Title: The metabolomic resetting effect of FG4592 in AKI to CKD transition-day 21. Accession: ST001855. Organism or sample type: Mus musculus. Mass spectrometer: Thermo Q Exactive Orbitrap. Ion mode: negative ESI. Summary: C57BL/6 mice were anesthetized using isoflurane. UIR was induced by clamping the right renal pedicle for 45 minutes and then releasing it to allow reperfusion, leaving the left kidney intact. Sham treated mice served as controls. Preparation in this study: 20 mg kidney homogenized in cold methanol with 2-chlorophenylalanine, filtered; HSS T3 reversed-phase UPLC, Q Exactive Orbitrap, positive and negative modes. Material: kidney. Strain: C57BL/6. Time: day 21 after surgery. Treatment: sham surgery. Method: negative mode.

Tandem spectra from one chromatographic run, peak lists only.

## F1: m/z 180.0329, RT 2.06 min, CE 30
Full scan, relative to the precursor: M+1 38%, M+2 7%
strong (>30%): 119.0490 163.0392
medium (5-30%): 72.0076 93.0332 164.0425 180.0334

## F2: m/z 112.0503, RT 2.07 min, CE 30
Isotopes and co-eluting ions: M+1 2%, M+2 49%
strong (>30%): 68.9942 112.0502

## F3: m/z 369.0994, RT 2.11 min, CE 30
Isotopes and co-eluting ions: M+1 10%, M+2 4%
strong (>30%): 134.0461

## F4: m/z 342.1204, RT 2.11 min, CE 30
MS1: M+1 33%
strong (>30%): 180.0659
medium (5-30%): 96.9682 99.9243 101.0232 111.0186 115.9194 116.9273 182.9383 212.9495
weak (<5%): 194.9508

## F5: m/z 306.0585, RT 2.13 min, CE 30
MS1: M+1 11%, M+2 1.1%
strong (>30%): 61.9869

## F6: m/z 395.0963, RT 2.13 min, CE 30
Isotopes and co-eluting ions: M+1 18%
strong (>30%): 151.0252

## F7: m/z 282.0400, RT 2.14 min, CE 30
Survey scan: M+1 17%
strong (>30%): 61.9868 110.0236 111.0187 200.0562 243.0624
medium (5-30%): 130.0860 152.0342 201.0596 244.0656 245.0696

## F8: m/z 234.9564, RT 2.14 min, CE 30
strong (>30%): 234.9565
medium (5-30%): 133.0147 134.0224 192.0518
weak (<5%): 61.9867 99.9241 115.9191 125.9275 206.0430 207.9454

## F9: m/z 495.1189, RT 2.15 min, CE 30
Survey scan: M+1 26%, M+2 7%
strong (>30%): 111.0185
medium (5-30%): 97.0980 105.1115 124.0950 213.2081 350.0907 449.2915

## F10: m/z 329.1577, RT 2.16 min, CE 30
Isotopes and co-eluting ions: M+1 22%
strong (>30%): 130.0861 301.1625 329.1582
medium (5-30%): 84.9495 299.1466

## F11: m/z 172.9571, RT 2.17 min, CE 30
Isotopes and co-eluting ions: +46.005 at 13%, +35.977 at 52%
strong (>30%): 131.0814 154.9463
medium (5-30%): 99.9244 111.0801 115.9193 155.9460 172.9575

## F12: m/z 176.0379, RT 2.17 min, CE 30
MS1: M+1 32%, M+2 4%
strong (>30%): 128.0341
medium (5-30%): 74.0232 84.0440 87.0071 98.0235 146.9603 176.0367
weak (<5%): 129.0372

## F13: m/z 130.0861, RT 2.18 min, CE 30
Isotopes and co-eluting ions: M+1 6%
strong (>30%): 130.0863
weak (<5%): 88.0388

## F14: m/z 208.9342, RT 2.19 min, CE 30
strong (>30%): 172.9568
medium (5-30%): 161.0132 198.1799

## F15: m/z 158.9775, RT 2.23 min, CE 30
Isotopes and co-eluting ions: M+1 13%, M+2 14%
strong (>30%): 130.9825
medium (5-30%): 102.9874 131.9835
weak (<5%): 158.9776

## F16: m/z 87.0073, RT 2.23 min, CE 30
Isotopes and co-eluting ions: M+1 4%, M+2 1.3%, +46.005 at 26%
strong (>30%): 87.0074
medium (5-30%): 59.0122
weak (<5%): 52.9315 68.9307

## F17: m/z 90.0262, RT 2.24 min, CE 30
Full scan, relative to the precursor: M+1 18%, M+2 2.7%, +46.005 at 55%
strong (>30%): 90.0264
medium (5-30%): 59.0125 60.9915 71.0124 87.0076

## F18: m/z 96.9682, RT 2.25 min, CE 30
strong (>30%): 78.9576
medium (5-30%): 96.9682

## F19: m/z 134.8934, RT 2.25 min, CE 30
strong (>30%): 92.0240 134.8935

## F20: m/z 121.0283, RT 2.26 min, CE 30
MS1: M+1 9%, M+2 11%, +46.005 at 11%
strong (>30%): 94.0284 121.0282
weak (<5%): 66.0332

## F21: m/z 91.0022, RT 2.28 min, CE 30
strong (>30%): 69.0435

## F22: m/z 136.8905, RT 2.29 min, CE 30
strong (>30%): 93.0331 136.8906
medium (5-30%): 93.0442 94.0287
weak (<5%): 92.0489

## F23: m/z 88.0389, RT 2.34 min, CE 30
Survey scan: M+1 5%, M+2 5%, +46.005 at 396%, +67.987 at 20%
strong (>30%): 71.0123 88.0390
medium (5-30%): 59.0123 60.9914

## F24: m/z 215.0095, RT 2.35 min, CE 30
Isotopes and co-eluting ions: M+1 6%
strong (>30%): 215.0096
weak (<5%): 66.9007 99.9244 177.9024

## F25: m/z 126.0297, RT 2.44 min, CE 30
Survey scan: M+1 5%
strong (>30%): 126.0293
medium (5-30%): 55.0285 83.0485 95.0316 98.0233 99.0070

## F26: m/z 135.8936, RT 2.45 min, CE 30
strong (>30%): 92.0240
medium (5-30%): 92.0490 93.0272 93.0330 135.8936
weak (<5%): 108.0440

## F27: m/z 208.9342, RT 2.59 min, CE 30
strong (>30%): 58.2238 61.1316 80.4476 97.8465 122.6156 124.0392 134.6819 135.0296 188.2446 204.9706

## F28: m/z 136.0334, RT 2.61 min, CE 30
strong (>30%): 92.0240 93.0331
medium (5-30%): 92.0491 93.0273 93.0444 108.0441 136.0334
weak (<5%): 65.0128

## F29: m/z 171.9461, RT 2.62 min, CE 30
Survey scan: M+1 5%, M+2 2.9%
strong (>30%): 99.9244 115.9194 154.9464 171.9464
medium (5-30%): 74.0230 111.0800 127.0750 130.0862 131.0815
weak (<5%): 116.9190

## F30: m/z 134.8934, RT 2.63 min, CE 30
strong (>30%): 92.0241 134.8936

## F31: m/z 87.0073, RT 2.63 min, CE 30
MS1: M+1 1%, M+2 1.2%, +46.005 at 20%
strong (>30%): 87.0073
weak (<5%): 59.0122 70.0771 77.1015

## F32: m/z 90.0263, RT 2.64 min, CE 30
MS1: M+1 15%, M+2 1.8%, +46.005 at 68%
strong (>30%): 90.0263
medium (5-30%): 59.0124 60.9913 71.0124 87.0073

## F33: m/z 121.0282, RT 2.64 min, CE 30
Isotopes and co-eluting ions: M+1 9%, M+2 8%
strong (>30%): 94.0284 121.0283
weak (<5%): 66.0333

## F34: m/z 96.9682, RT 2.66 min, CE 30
strong (>30%): 78.9576
medium (5-30%): 96.9683

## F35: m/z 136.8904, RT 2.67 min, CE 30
strong (>30%): 93.0331 136.8906
medium (5-30%): 93.0443
weak (<5%): 94.0281 108.0440

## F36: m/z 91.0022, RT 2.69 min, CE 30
strong (>30%): 81.0499

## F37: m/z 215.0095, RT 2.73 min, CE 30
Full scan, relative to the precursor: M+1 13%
strong (>30%): 215.0096
medium (5-30%): 177.9019
weak (<5%): 116.9269

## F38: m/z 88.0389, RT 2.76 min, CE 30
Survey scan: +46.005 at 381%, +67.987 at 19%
strong (>30%): 71.0124 88.0390
medium (5-30%): 59.0122 60.9914

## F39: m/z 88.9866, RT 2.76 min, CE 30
strong (>30%): 59.0124 71.0123 87.0074
medium (5-30%): 60.9912

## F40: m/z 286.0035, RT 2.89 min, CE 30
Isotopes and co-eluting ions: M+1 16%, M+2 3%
strong (>30%): 162.0553 206.0457 270.0540 286.0036
medium (5-30%): 165.9900 232.9252 271.0567

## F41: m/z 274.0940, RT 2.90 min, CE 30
strong (>30%): 89.0229 116.9272 117.9274 177.9025 274.0941
medium (5-30%): 118.9254 178.9020 193.0502 232.0831
weak (<5%): 202.0724

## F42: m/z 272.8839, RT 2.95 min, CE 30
strong (>30%): 116.9273 193.0502
medium (5-30%): 117.9276 177.9022 254.8727 272.8841

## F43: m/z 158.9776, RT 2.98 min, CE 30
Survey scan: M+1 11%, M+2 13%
strong (>30%): 130.9825
medium (5-30%): 102.9874 131.9834
weak (<5%): 158.9773

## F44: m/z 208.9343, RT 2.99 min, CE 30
strong (>30%): 53.0323 59.0121 64.0852 89.9946 172.9576

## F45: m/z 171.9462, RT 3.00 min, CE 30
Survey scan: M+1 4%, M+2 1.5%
strong (>30%): 99.9244 115.9194 154.9464 171.9461
medium (5-30%): 130.0858 131.0813
weak (<5%): 74.0229 110.0957 111.0800 116.9194

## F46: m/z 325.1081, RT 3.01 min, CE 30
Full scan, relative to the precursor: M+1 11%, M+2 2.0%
strong (>30%): 325.1083
medium (5-30%): 124.0057
weak (<5%): 57.0334 68.0426 195.0449 195.8928 223.0401 250.0454

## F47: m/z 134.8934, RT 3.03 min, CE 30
strong (>30%): 92.0240 134.8935

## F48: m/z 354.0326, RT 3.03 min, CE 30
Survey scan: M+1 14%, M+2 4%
strong (>30%): 180.0661
medium (5-30%): 172.9568

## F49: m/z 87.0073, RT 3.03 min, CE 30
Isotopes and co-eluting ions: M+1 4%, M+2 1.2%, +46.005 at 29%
strong (>30%): 87.0073
medium (5-30%): 59.0120
weak (<5%): 63.0357

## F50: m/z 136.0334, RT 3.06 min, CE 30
strong (>30%): 92.0240 93.0330 136.0336
medium (5-30%): 93.0272 93.0443
weak (<5%): 92.0492 108.0443

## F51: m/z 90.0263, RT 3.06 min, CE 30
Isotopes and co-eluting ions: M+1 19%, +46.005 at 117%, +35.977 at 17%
strong (>30%): 90.0263
medium (5-30%): 59.0124 60.9913 71.0123 87.0074

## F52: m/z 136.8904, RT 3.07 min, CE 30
strong (>30%): 93.0331 136.8906
medium (5-30%): 93.0273 93.0441
weak (<5%): 92.0239 92.0490 94.0284 108.0441

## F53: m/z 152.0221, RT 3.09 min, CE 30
strong (>30%): 108.0190
medium (5-30%): 109.0224 126.0299

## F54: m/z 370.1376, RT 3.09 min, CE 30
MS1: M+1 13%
strong (>30%): 151.0251
medium (5-30%): 88.0389 218.1035
weak (<5%): 152.0280

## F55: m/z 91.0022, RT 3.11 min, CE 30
strong (>30%): 52.9638

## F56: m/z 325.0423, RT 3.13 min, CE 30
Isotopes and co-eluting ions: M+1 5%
strong (>30%): 151.0252

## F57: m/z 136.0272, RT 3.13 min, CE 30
strong (>30%): 92.0240
medium (5-30%): 93.0271 93.0330
weak (<5%): 65.0128

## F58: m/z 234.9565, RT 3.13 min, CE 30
strong (>30%): 234.9566
medium (5-30%): 82.9526 99.9245 125.9275 133.0148 134.0222 151.0255 207.9448
weak (<5%): 141.9233 157.9174

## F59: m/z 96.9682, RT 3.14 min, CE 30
strong (>30%): 78.9575
medium (5-30%): 96.9682

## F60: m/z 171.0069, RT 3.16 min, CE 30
strong (>30%): 99.9245 115.9194 135.0300
medium (5-30%): 127.0754 130.0863
weak (<5%): 126.0001

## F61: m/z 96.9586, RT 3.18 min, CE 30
strong (>30%): 78.9577
medium (5-30%): 96.9589

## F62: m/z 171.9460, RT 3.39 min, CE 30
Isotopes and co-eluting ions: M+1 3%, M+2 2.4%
strong (>30%): 99.9244 115.9194 154.9465 171.9462
medium (5-30%): 74.0229 111.0801 116.9195 127.0755 130.0865 131.0816

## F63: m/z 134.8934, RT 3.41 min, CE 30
strong (>30%): 92.0240 134.8935

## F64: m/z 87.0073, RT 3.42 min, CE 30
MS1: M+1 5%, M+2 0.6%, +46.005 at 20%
strong (>30%): 87.0073
medium (5-30%): 59.0120
weak (<5%): 59.9836 67.6796 69.4050

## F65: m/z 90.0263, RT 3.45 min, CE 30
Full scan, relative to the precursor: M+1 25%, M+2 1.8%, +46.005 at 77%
strong (>30%): 71.0123 90.0262
medium (5-30%): 59.0122 87.0073

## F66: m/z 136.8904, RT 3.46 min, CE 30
strong (>30%): 93.0331 136.8905
medium (5-30%): 93.0443 94.0284
weak (<5%): 92.0490 108.0441

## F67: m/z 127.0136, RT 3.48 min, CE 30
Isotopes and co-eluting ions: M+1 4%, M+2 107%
strong (>30%): 82.0281 84.0437 127.0138
medium (5-30%): 54.9180 72.0074 73.0849 83.0484 85.0278

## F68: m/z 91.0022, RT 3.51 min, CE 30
strong (>30%): 86.9058

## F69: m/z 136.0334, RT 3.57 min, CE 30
strong (>30%): 92.0241 93.0331
medium (5-30%): 92.0494 93.0274 93.0440 108.0441 136.0332

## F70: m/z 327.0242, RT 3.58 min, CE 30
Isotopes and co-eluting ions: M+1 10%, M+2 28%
strong (>30%): 82.9527
medium (5-30%): 213.9573

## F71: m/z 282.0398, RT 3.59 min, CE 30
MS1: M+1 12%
strong (>30%): 110.0229 111.0188 150.0407 200.0559 243.0625
medium (5-30%): 152.0340 153.0287 244.0658
weak (<5%): 57.9778 91.1237

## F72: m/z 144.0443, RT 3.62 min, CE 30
strong (>30%): 99.9244 144.0444
medium (5-30%): 74.0231 83.0485 100.0752 100.9245 101.0594 115.9193 127.0388

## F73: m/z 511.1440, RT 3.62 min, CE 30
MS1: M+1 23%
strong (>30%): 267.0743
medium (5-30%): 135.0299

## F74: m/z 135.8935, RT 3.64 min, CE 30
strong (>30%): 92.0240 135.8936
medium (5-30%): 92.0492 93.0272 93.0330 99.9243 108.0437

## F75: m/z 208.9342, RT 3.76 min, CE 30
strong (>30%): 52.0564 52.9566 71.9645 73.0282 89.0230 155.8376 172.9563

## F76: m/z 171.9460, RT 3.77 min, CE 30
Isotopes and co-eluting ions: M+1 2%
strong (>30%): 99.9243 115.9194 154.9463 171.9460
medium (5-30%): 74.0230 130.0858 131.0811
weak (<5%): 85.0278 111.0801 116.9189

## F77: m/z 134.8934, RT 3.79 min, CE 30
strong (>30%): 92.0240 134.8935

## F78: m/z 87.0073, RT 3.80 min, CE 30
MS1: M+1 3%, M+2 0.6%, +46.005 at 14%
strong (>30%): 87.0073
weak (<5%): 59.0122 62.6773 64.8961

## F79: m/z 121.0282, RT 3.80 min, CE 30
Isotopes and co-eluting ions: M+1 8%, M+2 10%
strong (>30%): 121.0282
medium (5-30%): 94.0284
weak (<5%): 66.0333

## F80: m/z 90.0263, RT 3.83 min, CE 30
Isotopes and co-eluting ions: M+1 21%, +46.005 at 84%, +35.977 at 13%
strong (>30%): 90.0263
medium (5-30%): 59.0123 71.0123 87.0070

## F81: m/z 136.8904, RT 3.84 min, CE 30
strong (>30%): 93.0331 136.8906
medium (5-30%): 92.0490 93.0442 94.0283
weak (<5%): 108.0440

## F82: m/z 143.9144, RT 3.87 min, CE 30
strong (>30%): 99.9245
medium (5-30%): 100.9246 143.9146
weak (<5%): 74.0231

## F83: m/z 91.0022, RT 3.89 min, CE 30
strong (>30%): 51.2584

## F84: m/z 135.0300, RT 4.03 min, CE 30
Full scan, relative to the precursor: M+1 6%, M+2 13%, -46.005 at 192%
strong (>30%): 92.0240 135.0301

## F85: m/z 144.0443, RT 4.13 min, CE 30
strong (>30%): 99.9244 144.0445
medium (5-30%): 100.0750 100.9245
weak (<5%): 101.0590

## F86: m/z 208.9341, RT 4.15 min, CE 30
strong (>30%): 82.8939 89.0227 96.9815 124.0395 147.8911

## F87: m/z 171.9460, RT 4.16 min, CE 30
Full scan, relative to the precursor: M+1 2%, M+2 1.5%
strong (>30%): 99.9244 115.9194 154.9463 171.9461
medium (5-30%): 74.0228 111.0799 130.0856
weak (<5%): 116.9194 131.0807

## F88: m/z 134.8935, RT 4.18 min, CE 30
strong (>30%): 92.0239 134.8934

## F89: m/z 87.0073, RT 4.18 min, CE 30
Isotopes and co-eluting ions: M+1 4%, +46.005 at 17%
strong (>30%): 87.0073
medium (5-30%): 59.0121
weak (<5%): 83.1593

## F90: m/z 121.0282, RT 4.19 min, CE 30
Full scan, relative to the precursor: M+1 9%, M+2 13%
strong (>30%): 94.0284 121.0283
weak (<5%): 66.0332

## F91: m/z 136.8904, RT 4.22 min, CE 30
strong (>30%): 93.0331 136.8905
medium (5-30%): 92.0490 93.0440 94.0283

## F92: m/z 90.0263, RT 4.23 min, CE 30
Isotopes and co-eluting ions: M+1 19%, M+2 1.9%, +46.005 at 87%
strong (>30%): 71.0124 90.0263
medium (5-30%): 59.0121 60.9913 87.0070

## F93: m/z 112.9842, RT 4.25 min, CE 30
strong (>30%): 68.9942
medium (5-30%): 69.0331 85.0281 112.9846
weak (<5%): 57.0328

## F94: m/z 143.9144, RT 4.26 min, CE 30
strong (>30%): 99.9244
medium (5-30%): 100.9247 143.9145
weak (<5%): 100.0751

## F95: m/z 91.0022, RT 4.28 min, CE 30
strong (>30%): 58.9465 65.0127

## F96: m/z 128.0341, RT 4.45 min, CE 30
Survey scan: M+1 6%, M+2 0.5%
strong (>30%): 128.0341
weak (<5%): 82.0282 84.0438 85.0281

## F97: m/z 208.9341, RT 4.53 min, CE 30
strong (>30%): 51.3455 52.5751 55.1106 55.8272 59.1587 60.4967 62.3524 71.2758 75.7275 114.0536

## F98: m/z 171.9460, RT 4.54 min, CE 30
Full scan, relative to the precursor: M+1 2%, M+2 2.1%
strong (>30%): 99.9244 115.9194 154.9464 171.9460
medium (5-30%): 130.0858
weak (<5%): 74.0231

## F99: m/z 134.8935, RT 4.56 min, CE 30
strong (>30%): 92.0240 134.8935

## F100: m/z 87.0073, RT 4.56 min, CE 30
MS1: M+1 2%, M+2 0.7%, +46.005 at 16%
strong (>30%): 87.0073
medium (5-30%): 59.0120
weak (<5%): 50.0777 55.7423 56.6145 62.5111 82.4271
